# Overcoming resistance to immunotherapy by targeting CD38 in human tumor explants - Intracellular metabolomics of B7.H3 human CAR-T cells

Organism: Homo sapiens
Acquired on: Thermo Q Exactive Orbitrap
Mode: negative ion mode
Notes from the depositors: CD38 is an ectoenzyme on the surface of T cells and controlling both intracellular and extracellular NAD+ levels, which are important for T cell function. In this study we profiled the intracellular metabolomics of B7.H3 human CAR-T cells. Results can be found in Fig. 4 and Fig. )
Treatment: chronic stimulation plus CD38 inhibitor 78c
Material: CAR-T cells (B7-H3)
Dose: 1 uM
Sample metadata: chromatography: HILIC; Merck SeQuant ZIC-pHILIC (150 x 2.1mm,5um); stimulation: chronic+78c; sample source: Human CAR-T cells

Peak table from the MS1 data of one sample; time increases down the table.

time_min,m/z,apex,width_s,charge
2.84,217.035,5.6e5,15,-
2.84,257.924,1.9e5,106,-
2.90,105.019,6.8e5,12,-
2.90,223.036,2.3e5,22,-
2.92,101.060,1.4e6,21,1
2.92,128.035,1.2e6,10,-
2.94,72.009,2.2e5,9,-
2.94,338.099,1.8e5,57,-
2.96,87.008,1.2e6,9,-
2.96,116.035,9.8e5,10,-
2.96,98.024,5.9e5,12,-
2.96,225.040,3.5e5,19,-
2.96,155.046,2.7e5,17,-
2.96,194.045,2.2e5,16,-
2.96,199.072,2.1e5,22,-
2.98,153.067,9.2e5,31,1
2.98,191.046,5.6e5,33,-
2.98,238.035,3.0e5,15,-
2.98,247.045,2.9e5,14,-
2.98,276.931,2.7e5,116,-
2.98,136.040,2.3e5,23,-
2.98,195.029,1.7e5,17,-
2.98,125.900,1.7e5,20,-
3.00,225.051,6.6e5,26,1
3.00,178.051,4.7e5,17,-
3.00,172.025,3.5e5,15,-
3.00,298.913,3.1e5,103,-
3.00,297.025,2.7e5,12,-
3.00,241.035,1.9e5,17,-
3.00,229.035,1.7e5,28,-
3.02,223.072,2.9e5,17,-
3.02,364.078,2.6e5,20,-
3.02,210.060,2.3e5,38,-
3.02,211.024,2.2e5,16,-
3.04,209.009,1.7e5,21,-
3.06,186.040,2.5e5,21,-
3.06,142.051,1.8e5,19,-
3.09,279.062,3.5e5,20,-
3.11,195.041,1.1e6,19,1
3.13,236.067,2.1e5,57,-
3.15,253.046,8.4e5,45,-
3.15,139.051,6.9e5,14,-
3.15,288.054,1.8e5,19,-
3.17,105.936,2.2e5,31,-
3.19,181.025,2.9e5,12,-
3.19,249.051,1.9e5,19,-
3.21,132.056,1.5e6,5,-
3.21,121.052,1.1e6,5,-
3.21,163.062,9.7e5,5,-
3.21,154.947,9.5e5,10,-
3.21,145.052,9.4e5,5,-
3.21,148.051,9.1e5,5,-
3.21,131.036,7.3e5,9,-
3.21,133.052,6.9e5,8,-
3.21,136.051,6.8e5,5,-
3.21,171.067,6.8e5,5,-
3.21,214.035,6.6e5,13,-
3.21,161.045,5.8e5,19,-
3.21,175.062,5.4e5,5,-
3.21,118.041,5.3e5,5,-
3.21,205.035,5.1e5,23,-
3.21,157.052,5.1e5,9,-
3.21,292.891,5.1e5,10,-
3.21,159.067,4.3e5,5,-
3.21,130.041,3.8e5,9,-
3.21,177.078,3.8e5,5,-
3.21,202.073,3.7e5,5,-
3.21,189.078,3.5e5,5,-
3.21,108.020,3.5e5,6,-
3.21,194.939,3.2e5,5,-
3.21,110.024,3.2e5,21,-
3.21,173.957,3.0e5,5,-
3.21,166.061,2.9e5,20,-
3.21,179.057,2.8e5,9,-
3.21,135.067,2.5e5,7,-
3.21,149.046,2.3e5,7,-
3.21,216.088,2.2e5,9,-
3.21,176.056,2.2e5,10,-
3.21,190.073,2.1e5,9,-
3.21,152.046,2.1e5,9,-
3.21,130.931,2.1e5,19,-
3.21,174.954,1.9e5,5,-
3.21,205.073,1.9e5,10,-
3.21,251.067,1.9e5,15,-
3.21,144.056,1.8e5,8,-
3.21,186.113,1.8e5,29,-
3.21,218.068,1.7e5,8,-
3.23,285.025,2.2e5,14,-
3.25,165.030,6.2e5,23,-
3.25,380.905,1.7e5,94,-
3.27,199.024,5.0e5,24,-
3.29,229.038,2.2e5,9,-
3.31,170.045,2.4e5,16,-
3.33,168.066,6.3e5,15,1
3.33,256.046,4.3e5,38,-
3.33,320.895,2.0e5,88,-
3.33,138.056,1.7e5,21,-
3.35,226.035,1.2e6,16,1
3.35,212.056,1.1e6,15,1
3.35,257.030,9.3e5,16,1
